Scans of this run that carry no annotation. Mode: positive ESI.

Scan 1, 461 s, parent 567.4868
549.0208 | 100 / 531.0321 | 66 / 532.0214 | 33 / 550.0259 | 30 / 513.0355 | 10 / 514.0466 | 2

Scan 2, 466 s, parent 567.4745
549.0381 | 100 / 531.0505 | 64 / 549.9967 | 32 / 532.0485 | 25 / 513.0391 | 7 / 514.0655 | 2 / 547.0914 | 2 / 485.0601 | 1

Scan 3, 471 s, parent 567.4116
531.0508 | 100 / 549.0827 | 94 / 532.0042 | 37 / 550.0199 | 33 / 513.0001 | 9 / 514.0443 | 4 / 485.0231 | 2 / 503.0500 | 2

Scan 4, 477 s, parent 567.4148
549.0353 | 100 / 531.0416 | 59 / 550.0379 | 30 / 532.0314 | 22 / 513.0385 | 6 / 514.0023 | 2 / 547.0878 | 2 / 256.9535 | 2 / 485.0850 | 1

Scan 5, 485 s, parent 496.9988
415.0109 | 100 / 416.0010 | 76 / 414.7182 | 17 / 417.0004 | 17 / 294.8106 | 11 / 475.7412 | 9 / 396.9803 | 7 / 402.9285 | 7 / 348.8656 | 7 / 375.8656 | 5 / 414.4012 | 4 / 371.0532 | 4 / 295.8342 | 4 / 407.8976 | 3 / 304.0528 | 3 / 458.9289 | 3 / 420.9279 | 3 / 434.9914 | 3 / 372.0533 | 3 / 369.0841 | 2 / 334.3954 | 2 / 327.0848 | 2

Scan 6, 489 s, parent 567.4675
549.0490 | 100 / 531.0295 | 96 / 532.0240 | 36 / 549.9993 | 32 / 513.0696 | 7 / 514.0737 | 4 / 276.9976 | 2 / 550.9318 | 1 / 485.0001 | 1

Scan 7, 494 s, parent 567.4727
549.0599 | 100 / 531.0277 | 90 / 550.0262 | 34 / 532.0225 | 33 / 513.0303 | 8 / 514.0374 | 3 / 550.5963 | 2 / 485.0486 | 2 / 276.9609 | 1 / 258.9606 | 1 / 380.9596 | 1 / 503.0253 | 1 / 487.0683 | 1

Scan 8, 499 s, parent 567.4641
549.0623 | 100 / 531.0338 | 85 / 532.0021 | 32 / 550.0146 | 26 / 513.0150 | 6 / 547.0624 | 4 / 514.0216 | 4 / 548.1194 | 1 / 550.7681 | 1 / 272.9999 | 1 / 440.9173 | 1 / 256.9973 | 1

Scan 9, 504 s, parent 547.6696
529.0131 | 100 / 529.9718 | 35 / 531.0224 | 26 / 511.0003 | 6 / 256.9228 | 5 / 512.9304 | 5 / 482.9766 | 4 / 501.0226 | 4 / 487.0351 | 4 / 502.0004 | 4 / 528.2062 | 3 / 276.9373 | 3 / 513.1459 | 3 / 274.9799 | 3 / 314.8401 | 2 / 422.8348 | 2 / 348.9698 | 2 / 484.0308 | 2 / 485.0182 | 2 / 326.0535 | 2 / 259.0346 | 2 / 436.9601 | 2

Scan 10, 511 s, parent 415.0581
119.0445 | 100 / 133.0180 | 31 / 294.8698 | 22 / 276.9860 | 15 / 397.0064 | 12 / 271.0196 | 9 / 394.9472 | 8 / 246.9328 | 8 / 337.0865 | 7 / 395.2412 | 7 / 258.9027 | 7 / 398.0152 | 7 / 126.9394 | 6 / 151.0856 | 6 / 396.0913 | 5 / 398.2590 | 5 / 259.9295 | 5 / 116.9886 | 4 / 295.9905 | 4 / 246.0614 | 4 / 120.0439 | 4 / 186.8655 | 4

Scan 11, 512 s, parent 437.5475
302.9370 | 100 / 304.0319 | 17 / 281.0466 | 14 / 172.9356 | 13 / 324.1166 | 12 / 310.9288 | 11 / 365.9280 | 10 / 292.0217 | 9 / 197.9904 | 9 / 332.9910 | 9 / 418.1222 | 8 / 263.0533 | 7 / 264.9904 | 7 / 243.0204 | 7 / 125.0531 | 7 / 206.1156 | 7 / 335.0183 | 7 / 421.8380 | 6 / 401.0217 | 6 / 271.9595 | 6 / 356.2405 | 6 / 160.9904 | 6

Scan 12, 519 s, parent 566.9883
549.0523 | 100 / 531.0458 | 79 / 550.0419 | 22 / 532.0262 | 20 / 512.9993 | 14 / 547.0811 | 12 / 548.1067 | 4 / 502.9938 | 4 / 514.0987 | 3 / 549.6631 | 2 / 256.9448 | 2 / 485.0144 | 2 / 503.9977 | 2 / 440.8916 | 1 / 463.0027 | 1 / 488.9963 | 1 / 529.0179 | 1 / 292.9380 | 1

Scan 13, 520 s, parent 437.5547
302.9613 | 100 / 292.1155 | 16 / 305.9708 | 14 / 418.0551 | 13 / 263.9905 | 12 / 404.8995 | 12 / 313.8969 | 11 / 395.8089 | 10 / 388.0222 | 10 / 392.9594 | 9 / 241.1154 | 8 / 183.1158 | 7 / 379.1824 | 7 / 303.9137 | 6 / 390.9909 | 6 / 436.0371 | 6 / 321.0408 | 6 / 419.0346 | 6 / 374.1784 | 6 / 338.1157 | 5 / 201.0051 | 4 / 312.8649 | 4

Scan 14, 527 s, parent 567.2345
549.0514 | 100 / 531.0237 | 72 / 550.0405 | 35 / 532.0398 | 29 / 547.0916 | 26 / 548.0762 | 10 / 513.0129 | 8 / 519.0206 | 3 / 503.1006 | 3 / 256.9521 | 3 / 283.9314 | 3 / 190.9848 | 2 / 530.1010 | 2 / 489.0028 | 2 / 521.0416 | 2 / 216.9572 | 1 / 513.8582 | 1 / 529.0365 | 1 / 276.9673 | 1 / 272.9482 | 1 / 520.0863 | 1 / 204.0062 | 1

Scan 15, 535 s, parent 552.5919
439.1574 | 100 / 524.2914 | 66 / 507.2918 | 60 / 411.1950 | 43 / 453.1328 | 40 / 394.1784 | 23 / 440.1497 | 22 / 326.0895 | 22 / 508.2323 | 19 / 525.2563 | 17 / 340.1139 | 16 / 425.1883 | 15 / 534.3182 | 12 / 454.1575 | 10 / 467.1671 | 10 / 412.2247 | 9 / 395.1534 | 7 / 327.0539 | 7 / 479.2782 | 6 / 408.1633 | 5 / 449.1634 | 5 / 281.1256 | 5

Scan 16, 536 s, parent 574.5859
546.3313 | 100 / 433.1816 | 47 / 547.3009 | 34 / 434.1696 | 14 / 447.2018 | 10 / 320.1254 | 8 / 460.2127 | 6 / 548.3162 | 6 / 461.1930 | 4 / 443.1233 | 3 / 376.0855 | 3 / 334.1131 | 3 / 556.2544 | 3 / 348.1110 | 3 / 347.0854 | 3 / 321.0327 | 2 / 530.2983 | 2 / 435.1571 | 2 / 489.2001 | 2 / 390.1177 | 2 / 330.1313 | 1 / 474.2234 | 1

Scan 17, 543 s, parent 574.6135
546.3098 | 100 / 433.1616 | 53 / 547.3430 | 37 / 447.2056 | 12 / 434.0768 | 10 / 320.0699 | 8 / 556.3156 | 8 / 548.3452 | 7 / 461.1632 | 6 / 348.0005 | 5 / 376.1147 | 3 / 527.2415 | 3 / 460.0454 | 3 / 334.0768 | 3 / 409.0823 | 3 / 489.1196 | 3 / 253.1469 | 2 / 555.0403 | 2 / 557.3364 | 2 / 566.7423 | 2 / 530.3608 | 2 / 347.0410 | 2

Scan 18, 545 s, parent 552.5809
439.0855 | 100 / 532.9979 | 60 / 507.2430 | 57 / 524.2627 | 50 / 532.0227 | 44 / 453.1939 | 35 / 411.1503 | 28 / 394.0779 | 25 / 508.2690 | 25 / 534.0718 | 25 / 326.0876 | 24 / 339.9434 | 20 / 535.0811 | 18 / 525.2314 | 18 / 440.0371 | 13 / 425.1423 | 12 / 452.8167 | 11 / 517.0907 | 11 / 394.9973 | 11 / 343.0355 | 10 / 515.0750 | 9 / 524.4724 | 8

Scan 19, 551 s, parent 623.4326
621.3770 | 100 / 604.8905 | 45 / 603.1166 | 37 / 606.0912 | 28 / 605.0908 | 27 / 588.1592 | 21 / 584.9747 | 19 / 576.9911 | 17 / 462.1156 | 16 / 225.0875 | 15 / 538.9514 | 14 / 477.9907 | 13 / 578.9595 | 12 / 586.8971 | 12 / 412.8977 | 11 / 506.0228 | 10 / 301.0838 | 10 / 456.2690 | 10 / 603.9534 | 10 / 381.2721 | 9 / 443.0841 | 9 / 355.2128 | 8

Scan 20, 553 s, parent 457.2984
437.0323 | 100 / 439.1316 | 82 / 396.1026 | 75 / 160.9858 | 58 / 426.1077 | 50 / 159.9822 | 49 / 438.1481 | 49 / 199.0530 | 43 / 440.9279 | 37 / 341.1154 | 36 / 379.0692 | 34 / 398.0333 | 33 / 312.7098 | 25 / 282.8655 | 23 / 208.7716 | 22 / 380.1286 | 21 / 374.9594 | 21 / 334.1477 | 20 / 411.2096 | 20 / 289.1493 | 19 / 440.0775 | 18 / 253.9903 | 18

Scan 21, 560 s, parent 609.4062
591.0779 | 100 / 530.9847 | 45 / 549.0808 | 28 / 592.0950 | 27 / 531.9943 | 17 / 573.1116 | 11 / 549.9966 | 10 / 574.0024 | 8 / 512.9397 | 6 / 259.0561 | 4 / 514.0470 | 3 / 314.9284 | 3 / 276.8776 | 3 / 256.9285 | 3 / 332.0748 | 3 / 485.0378 | 2 / 572.8729 | 2 / 599.1472 | 2 / 418.4917 | 2 / 311.0104 | 2 / 367.9066 | 2 / 495.8442 | 2

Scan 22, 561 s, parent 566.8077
549.0240 | 100 / 547.0346 | 82 / 531.0115 | 72 / 548.0039 | 30 / 529.0237 | 13 / 550.0463 | 13 / 440.8773 | 12 / 532.0228 | 11 / 453.0977 | 9 / 513.0222 | 6 / 519.0774 | 5 / 549.6418 | 5 / 272.9162 | 4 / 538.3563 | 3 / 441.9896 | 3 / 521.1462 | 3 / 503.9854 | 2 / 312.9485 | 2 / 340.1158 | 2 / 422.9860 | 2 / 442.9236 | 2 / 425.2745 | 2

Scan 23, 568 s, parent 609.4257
531.0237 | 100 / 591.0625 | 83 / 283.8976 | 37 / 532.0183 | 34 / 592.0543 | 22 / 549.0774 | 18 / 590.2484 | 9 / 514.0565 | 8 / 512.9188 | 7 / 550.0722 | 7 / 573.0996 | 6 / 284.9201 | 5 / 186.0633 | 5 / 590.5005 | 3 / 574.0079 | 3 / 592.2815 | 3 / 525.1659 | 3 / 318.2298 | 2 / 589.0923 | 2 / 484.8674 | 2 / 271.9916 | 2 / 494.7716 | 2

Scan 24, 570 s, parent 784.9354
767.2315 | 100 / 434.8580 | 93 / 700.9995 | 74 / 764.3068 | 67 / 749.2303 | 58 / 766.1237 | 55 / 699.9919 | 51 / 602.5212 | 50 / 747.3795 | 49 / 765.6135 | 47 / 528.0876 | 46 / 703.0054 | 45 / 641.2896 | 43 / 765.3480 | 42 / 549.2299 | 42 / 670.0302 | 41 / 525.2720 | 40 / 671.0899 | 40 / 490.9907 | 39 / 766.3657 | 38 / 686.0253 | 38 / 672.1159 | 38

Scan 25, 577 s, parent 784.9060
725.4235 | 100 / 766.3146 | 66 / 722.3102 | 64 / 283.0405 | 54 / 768.2448 | 50 / 711.2792 | 48 / 767.3489 | 48 / 509.0486 | 45 / 767.0157 | 43 / 665.1688 | 41 / 600.2404 | 40 / 781.7719 | 39 / 414.9906 | 37 / 703.0469 | 37 / 702.3518 | 36 / 747.6816 | 35 / 451.9133 | 35 / 721.3966 | 34 / 750.0911 | 34 / 746.5219 | 33 / 765.1447 | 32 / 510.3655 | 31

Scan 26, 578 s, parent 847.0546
434.9400 | 100 / 322.8653 | 50 / 829.3772 | 14 / 845.5469 | 8 / 551.4595 | 7 / 799.0620 | 7 / 417.9459 | 6 / 432.7415 | 6 / 809.2276 | 6 / 827.2673 | 5 / 829.0318 | 5 / 813.3185 | 5 / 713.2719 | 5 / 828.0500 | 5 / 785.0537 | 5 / 827.0216 | 4 / 763.2670 | 4 / 463.0530 | 4 / 773.5136 | 4 / 811.0486 | 3 / 828.3693 | 3 / 802.3003 | 3

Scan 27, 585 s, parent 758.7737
738.4595 | 100 / 739.5788 | 47 / 740.2131 | 46 / 675.4111 | 43 / 479.9716 | 34 / 741.5585 | 28 / 573.2614 | 28 / 738.0149 | 27 / 740.5649 | 27 / 427.1468 | 27 / 695.5534 | 24 / 507.0771 | 22 / 600.5497 | 22 / 576.4556 | 22 / 677.3215 | 22 / 484.9653 | 21 / 456.1901 | 20 / 722.3688 | 20 / 723.1978 | 19 / 588.0844 | 18 / 432.9460 | 18 / 454.1180 | 18

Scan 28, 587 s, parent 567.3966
549.0198 | 100 / 531.0408 | 85 / 550.0702 | 29 / 532.0129 | 21 / 547.1068 | 7 / 513.0416 | 4 / 485.0002 | 3 / 405.8349 | 3 / 512.8539 | 3 / 468.1140 | 2 / 418.8969 | 2 / 548.0532 | 2 / 399.0483 | 2 / 544.4603 | 2 / 507.0694 | 2 / 514.0712 | 2 / 395.0845 | 2 / 549.4616 | 2 / 509.7405 | 2 / 273.0594 | 2 / 276.9564 | 2 / 352.9910 | 2

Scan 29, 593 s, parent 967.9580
579.1696 | 100 / 561.1736 | 64 / 580.1416 | 23 / 562.1617 | 15 / 949.5797 | 13 / 950.5493 | 6 / 543.1139 | 4 / 510.1089 | 3 / 498.1392 | 2 / 932.4895 | 2 / 544.1887 | 2 / 516.1620 | 1 / 414.0943 | 1 / 492.0732 | 1 / 533.1855 | 1 / 733.3979 | 1

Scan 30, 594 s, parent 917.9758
579.1553 | 100 / 561.1492 | 57 / 580.1365 | 23 / 899.5171 | 15 / 562.1624 | 14 / 900.5197 | 9 / 543.1409 | 4 / 510.0475 | 3 / 544.1046 | 3 / 580.8173 | 2 / 516.1058 | 2 / 533.1426 | 1 / 551.1383 | 1

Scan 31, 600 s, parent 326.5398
186.1223 | 100 / 187.0770 | 16 / 184.1635 | 10

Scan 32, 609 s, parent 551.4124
533.0321 | 100 / 531.0236 | 89 / 424.9678 | 85 / 532.0145 | 29 / 534.0518 | 29 / 425.9815 | 20 / 465.0897 | 17 / 287.0014 | 13 / 515.0532 | 8 / 271.0068 | 8 / 479.1885 | 6 / 199.0383 | 6 / 426.9184 | 5 / 466.0664 | 5 / 303.0497 | 5 / 516.0380 | 5 / 258.9595 | 4 / 227.1143 | 4 / 243.0137 | 4 / 331.0862 | 3 / 392.8989 | 3 / 533.6082 | 2

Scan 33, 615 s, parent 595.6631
509.1478 | 100 / 469.0917 | 62 / 331.0096 | 39 / 510.1596 | 22 / 243.0071 | 16 / 375.0299 | 16 / 470.1705 | 13 / 287.0224 | 9 / 523.1937 | 8 / 270.9958 | 8 / 346.9909 | 8 / 198.9938 | 8 / 511.1991 | 7 / 314.9677 | 6 / 227.0538 | 5 / 576.3101 | 5 / 257.0203 | 5 / 538.1864 | 5 / 332.0154 | 5 / 495.0735 | 4 / 171.0117 | 4 / 183.0038 | 4

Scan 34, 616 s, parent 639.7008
513.1301 | 100 / 553.2167 | 91 / 375.0290 | 51 / 554.1979 | 41 / 287.0262 | 33 / 391.0451 | 22 / 270.9737 | 19 / 242.9081 | 16 / 419.0271 | 14 / 215.0006 | 10 / 347.0183 | 10 / 314.9680 | 10 / 375.9822 | 9 / 302.9857 | 9 / 567.3137 | 9 / 198.9565 | 9 / 259.1264 | 8 / 514.1322 | 8 / 331.0072 | 6 / 620.1998 | 6 / 273.0031 | 5 / 620.4295 | 5

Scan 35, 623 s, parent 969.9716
579.1830 | 100 / 561.1704 | 62 / 580.1318 | 22 / 562.1615 | 13 / 951.5491 | 10 / 952.5856 | 8 / 543.1390 | 4 / 510.0898 | 3 / 498.0701 | 3 / 516.1219 | 2 / 735.4070 | 2 / 426.0331 | 2 / 934.4720 | 1 / 533.1855 | 1 / 544.1632 | 1 / 414.0081 | 1

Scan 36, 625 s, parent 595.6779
509.1532 | 100 / 469.0663 | 100 / 331.0390 | 46 / 470.0693 | 39 / 347.0691 | 28 / 198.9139 | 22 / 510.2297 | 22 / 287.0419 | 19 / 510.0622 | 19 / 374.9946 | 19 / 578.1676 | 17 / 242.9639 | 17 / 511.1697 | 16 / 315.0477 | 15 / 576.1497 | 13 / 171.0091 | 12 / 480.1158 | 11 / 558.3464 | 11 / 577.3534 | 11 / 332.0490 | 11 / 576.2959 | 10 / 357.7412 | 10

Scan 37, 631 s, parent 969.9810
579.1455 | 100 / 561.1534 | 72 / 580.1454 | 19 / 951.5618 | 17 / 562.1552 | 14 / 952.5469 | 8 / 543.1500 | 6 / 516.1039 | 2 / 510.0859 | 2 / 533.0891 | 2 / 432.0067 | 2 / 544.0690 | 2 / 953.5179 | 2 / 551.1422 | 2 / 735.3998 | 1 / 425.9837 | 1 / 822.6367 | 1 / 790.8969 | 1 / 934.5597 | 1 / 445.0834 | 1 / 327.0294 | 1 / 950.6122 | 1

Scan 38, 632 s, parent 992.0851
844.5155 | 100 / 845.4963 | 41 / 601.1901 | 33 / 974.5308 | 31 / 973.5469 | 28 / 826.5015 | 22 / 711.4764 | 20 / 827.5084 | 20 / 532.1047 | 20 / 454.0464 | 18 / 798.4772 | 16 / 961.5629 | 14 / 975.5721 | 14 / 846.5055 | 14 / 739.4709 | 13 / 712.3764 | 10 / 757.4365 | 9 / 814.4707 | 9 / 740.4127 | 8 / 782.5014 | 7 / 962.5645 | 7 / 799.5297 | 7

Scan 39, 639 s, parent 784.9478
685.4009 | 100 / 765.3809 | 75 / 782.5654 | 57 / 686.3257 | 44 / 505.0749 | 38 / 764.4924 | 32 / 507.2012 | 23 / 782.0491 | 22 / 746.2756 | 22 / 480.0356 | 21 / 598.4224 | 20 / 575.1284 | 18 / 781.4199 | 17 / 545.2281 | 17 / 502.2075 | 17 / 462.0456 | 16 / 691.1650 | 16 / 552.1957 | 16 / 429.9593 | 15 / 482.0067 | 15 / 591.9280 | 15 / 727.3823 | 14

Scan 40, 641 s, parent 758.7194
738.6000 | 100 / 739.3710 | 67 / 740.4955 | 27 / 670.2406 | 27 / 675.2422 | 27 / 711.0796 | 23 / 634.1362 | 20 / 739.6975 | 20 / 740.2780 | 19 / 737.7429 | 18 / 741.1752 | 18 / 710.2034 | 18 / 747.9916 | 18 / 606.0842 | 17 / 676.0163 | 17 / 727.3080 | 16 / 594.9780 | 13 / 328.3800 | 13 / 755.4703 | 13 / 655.3033 | 13 / 576.4304 | 13 / 534.0848 | 13

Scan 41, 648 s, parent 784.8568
767.2936 | 100 / 722.4553 | 92 / 781.5391 | 91 / 721.5579 | 85 / 598.4257 | 81 / 702.3381 | 74 / 765.2207 | 70 / 502.1041 | 66 / 701.1012 | 55 / 772.6335 | 54 / 597.4513 | 53 / 738.0474 | 53 / 748.4383 | 52 / 782.5847 | 47 / 484.1602 | 47 / 742.6354 | 44 / 766.2710 | 42 / 779.4517 | 42 / 609.2522 | 41 / 764.5538 | 40 / 416.0577 | 40 / 600.5771 | 40

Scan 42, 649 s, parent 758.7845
755.4290 | 100 / 633.1734 | 96 / 738.6220 | 71 / 739.3433 | 71 / 738.3779 | 68 / 756.4103 | 52 / 741.4363 | 35 / 603.4697 | 31 / 669.1957 | 29 / 419.0635 | 29 / 737.5892 | 28 / 737.2023 | 26 / 441.9595 | 26 / 594.4279 | 25 / 720.4963 | 24 / 631.1548 | 24 / 576.3863 | 22 / 730.4188 | 22 / 675.2032 | 22 / 685.4843 | 22 / 675.5375 | 21 / 372.0218 | 21

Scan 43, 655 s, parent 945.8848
579.1571 | 100 / 561.1709 | 64 / 580.1200 | 15 / 562.1482 | 14 / 927.5745 | 13 / 928.5539 | 7 / 543.1630 | 4 / 533.1810 | 3 / 510.1194 | 3 / 516.0234 | 2 / 711.3287 | 1 / 899.3595 | 1 / 927.7911 | 1 / 544.1555 | 1 / 326.9769 | 1 / 413.9020 | 1 / 551.1424 | 1 / 498.1492 | 1

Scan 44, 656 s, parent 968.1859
820.5125 | 100 / 821.4611 | 43 / 949.5698 | 32 / 950.5647 | 30 / 601.1644 | 28 / 802.5194 | 24 / 453.9677 | 20 / 803.5054 | 18 / 687.4485 | 18 / 532.1335 | 16 / 774.5291 | 16 / 715.4799 | 13 / 937.5578 | 12 / 822.4617 | 12 / 951.5333 | 11 / 688.4288 | 10 / 775.5043 | 8 / 602.2108 | 8 / 716.4211 | 7 / 758.4914 | 6 / 733.4955 | 6 / 804.4234 | 6

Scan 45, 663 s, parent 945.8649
579.1422 | 100 / 561.1176 | 53 / 927.5925 | 11 / 580.1755 | 9 / 562.1246 | 7 / 481.1382 | 6 / 928.6157 | 4 / 861.5598 | 4 / 483.0810 | 4 / 543.0964 | 4 / 711.4095 | 3 / 482.1468 | 3 / 926.4335 | 3 / 925.5243 | 3 / 910.3956 | 3 / 862.5401 | 2 / 577.1524 | 2 / 806.5341 | 2 / 559.1798 | 2 / 908.0729 | 2 / 893.0780 | 2 / 487.0369 | 2

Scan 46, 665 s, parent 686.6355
275.9250 | 100 / 309.8912 | 19 / 666.5719 | 15 / 276.9446 | 11 / 669.4631 | 9 / 229.9541 | 7 / 667.4178 | 6 / 668.3079 | 5 / 310.9210 | 4 / 666.7580 | 3 / 604.2390 | 3 / 667.7037 | 3 / 667.1290 | 3 / 668.6587 | 3 / 537.0552 | 2 / 631.5388 | 2 / 257.8679 | 2 / 481.0550 | 2 / 623.3182 | 2 / 232.0424 | 2 / 428.1447 | 2 / 561.3101 | 2

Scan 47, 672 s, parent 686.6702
309.9341 | 100 / 407.9920 | 50 / 333.9990 | 44 / 666.7065 | 40 / 668.4704 | 31 / 275.9629 | 29 / 669.3240 | 25 / 335.0225 | 19 / 408.9817 | 19 / 378.0045 | 19 / 667.4269 | 17 / 667.6086 | 15 / 612.3306 | 14 / 603.1077 | 13 / 641.3566 | 12 / 640.0889 | 12 / 619.3461 | 10 / 666.0717 | 10 / 405.9093 | 9 / 605.0183 | 9 / 503.1304 | 9 / 211.9393 | 9

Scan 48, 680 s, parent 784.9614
598.3792 | 100 / 721.5302 | 84 / 779.5027 | 63 / 451.0179 | 60 / 780.5599 | 53 / 764.3441 | 51 / 722.4781 | 49 / 502.3458 | 46 / 765.1511 | 44 / 449.1431 | 41 / 699.1976 | 40 / 700.7753 | 39 / 724.5466 | 38 / 261.9566 | 38 / 736.2386 | 36 / 302.0202 | 35 / 700.2692 | 34 / 613.4581 | 29 / 749.3867 | 29 / 763.3348 | 28 / 767.2761 | 28 / 503.1403 | 27

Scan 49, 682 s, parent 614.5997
596.3617 | 100 / 302.0305 | 91 / 222.0535 | 84 / 597.2758 | 44 / 204.0858 | 24 / 595.2783 | 15 / 223.1950 | 9 / 597.4034 | 9 / 415.1387 | 7 / 178.1516 | 6 / 283.0654 | 5 / 408.1585 | 5 / 446.9019 | 5 / 449.0846 | 5 / 563.1469 | 5 / 303.0345 | 5 / 593.8856 | 5 / 282.0841 | 4 / 478.8922 | 4 / 433.0820 | 4 / 594.3955 | 4 / 301.0720 | 4

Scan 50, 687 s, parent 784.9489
722.4768 | 100 / 598.4500 | 70 / 597.4944 | 52 / 765.6204 | 50 / 779.6913 | 40 / 502.1426 | 36 / 780.5311 | 35 / 310.0464 | 31 / 702.9489 | 31 / 763.3912 | 31 / 737.0570 | 31 / 738.5746 | 31 / 336.9961 | 30 / 701.5239 | 29 / 764.2819 | 29 / 520.1583 | 28 / 478.7412 | 26 / 751.1071 | 26 / 354.0687 | 24 / 766.2745 | 24 / 472.1468 | 24 / 735.4633 | 24

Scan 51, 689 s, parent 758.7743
721.3978 | 100 / 738.4534 | 74 / 737.4550 | 69 / 722.3328 | 60 / 309.9159 | 33 / 739.3796 | 20 / 310.9626 | 18 / 720.4482 | 18 / 723.3389 | 13 / 740.3322 | 13 / 673.1660 | 13 / 575.5068 | 12 / 738.6694 | 12 / 741.3054 | 12 / 544.2119 | 11 / 576.1785 | 10 / 622.9065 | 10 / 377.8733 | 10 / 577.5825 | 9 / 587.4293 | 9 / 502.1683 | 9 / 675.2974 | 9

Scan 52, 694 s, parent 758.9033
738.5896 | 100 / 752.5072 | 46 / 722.3271 | 45 / 737.3710 | 37 / 737.6524 | 36 / 752.9899 | 35 / 741.3752 | 32 / 674.2216 | 31 / 739.5608 | 31 / 753.5582 | 30 / 617.4385 | 30 / 657.2350 | 25 / 675.1881 | 20 / 501.1038 | 20 / 502.2982 | 19 / 565.2256 | 19 / 647.3343 | 17 / 740.2515 | 17 / 741.0892 | 17 / 478.3929 | 16 / 723.1748 | 15 / 475.1866 | 15

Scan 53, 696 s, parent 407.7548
268.0231 | 100 / 267.0105 | 70 / 264.9982 | 14 / 307.0374 | 12 / 193.0045 | 11 / 212.9791 | 11 / 249.0159 | 11 / 194.9573 | 10 / 391.0739 | 10 / 389.1481 | 10 / 319.0659 | 8 / 390.1115 | 8 / 168.9756 | 8 / 381.1054 | 7 / 170.9775 | 7 / 209.0531 | 7 / 249.9855 | 7 / 226.9751 | 6 / 321.0737 | 6 / 210.9721 | 6 / 301.0809 | 6 / 266.0046 | 5

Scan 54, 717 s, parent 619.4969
601.2048 | 100 / 602.2850 | 35 / 485.0660 | 20 / 599.2894 | 18 / 361.0725 | 12 / 600.3356 | 12 / 313.1032 | 10 / 339.2097 | 7 / 499.2835 | 7 / 485.9803 | 7 / 549.0791 | 6 / 238.0255 | 5 / 608.2063 | 5 / 600.0785 | 5 / 603.4004 | 4 / 335.1678 | 4 / 362.1566 | 4 / 598.4647 | 4 / 603.2173 | 4 / 617.3281 | 3 / 559.2985 | 3 / 617.5076 | 3

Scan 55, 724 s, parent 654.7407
275.9326 | 100 / 276.9450 | 13 / 229.9710 | 10 / 511.2186 | 4 / 636.4794 | 4 / 637.5155 | 3 / 634.1899 | 3 / 569.9949 | 3 / 313.0851 | 3 / 231.9234 | 2 / 259.0891 | 2 / 222.0869 | 2 / 571.0796 | 2 / 352.9872 | 2 / 302.0676 | 2 / 486.1482 | 2 / 590.1216 | 2 / 636.8779 | 2 / 283.2256 | 2 / 377.1505 | 2 / 488.0551 | 2 / 564.4818 | 2

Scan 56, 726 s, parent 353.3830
283.1785 | 100 / 333.0847 | 62 / 335.1779 | 51 / 290.9904 | 46 / 247.0216 | 38 / 292.1470 | 30 / 199.8652 | 29 / 182.8646 | 27 / 293.0531 | 26 / 296.8922 | 13

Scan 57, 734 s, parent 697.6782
319.9582 | 100 / 439.8660 | 87 / 678.4464 | 67 / 679.2259 | 58 / 615.1285 | 47 / 614.1977 | 45 / 440.3012 | 32 / 677.0880 | 31 / 695.5848 | 30 / 410.9921 | 27 / 638.3031 | 27 / 599.6121 | 26 / 199.9338 | 26 / 370.9962 | 25 / 654.6022 | 25 / 421.9301 | 24 / 687.3978 | 24 / 437.8418 | 24 / 423.8300 | 24 / 419.0683 | 23 / 623.2271 | 23 / 678.6706 | 22

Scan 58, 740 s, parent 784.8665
779.5773 | 100 / 780.5567 | 42 / 781.5119 | 21 / 782.5630 | 6 / 722.4996 | 4 / 670.4333 | 3 / 597.4657 | 2 / 598.4547 | 2 / 671.3966 | 2 / 765.4153 | 2 / 771.3686 | 2 / 766.5967 | 2 / 778.7715 | 1 / 599.4001 | 1 / 681.3759 | 1 / 721.4517 | 1 / 699.5018 | 1 / 781.9037 | 1 / 527.3220 | 1 / 500.2399 | 1 / 701.3183 | 1 / 764.3572 | 1

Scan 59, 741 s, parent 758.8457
617.5011 | 100 / 738.5010 | 97 / 283.1967 | 96 / 671.5270 | 58 / 501.3288 | 56 / 737.6650 | 49 / 619.3466 | 49 / 739.5532 | 42 / 531.1565 | 41 / 736.5237 | 38 / 753.4998 | 38 / 674.4065 | 36 / 739.2258 | 34 / 742.3283 | 33 / 671.9518 | 32 / 696.5972 | 31 / 674.9874 | 29 / 741.2790 | 29 / 737.2999 | 28 / 503.1993 | 28 / 502.0917 | 28 / 740.3698 | 24

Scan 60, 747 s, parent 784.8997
779.6106 | 100 / 781.6454 | 86 / 722.5062 | 69 / 782.5732 | 37 / 765.3904 | 36 / 780.6217 | 34 / 598.4344 | 29 / 597.3760 | 28 / 599.3568 | 28 / 763.4113 | 28 / 602.6469 | 26 / 736.0172 | 26 / 504.2333 | 25 / 338.9283 | 24 / 643.4217 | 24 / 701.2047 | 22 / 679.7094 | 22 / 711.4578 | 21 / 663.4273 | 21 / 746.3143 | 20 / 766.5842 | 20 / 780.0168 | 19

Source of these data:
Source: Fungi
Acquired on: amaZon X
Preparation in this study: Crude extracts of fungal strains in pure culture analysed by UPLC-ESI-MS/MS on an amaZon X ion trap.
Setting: root endosphere isolate
Material: crude extract of pure fungal culture
Method: UPLC-ESI-MS/MS, amaZon X
Study: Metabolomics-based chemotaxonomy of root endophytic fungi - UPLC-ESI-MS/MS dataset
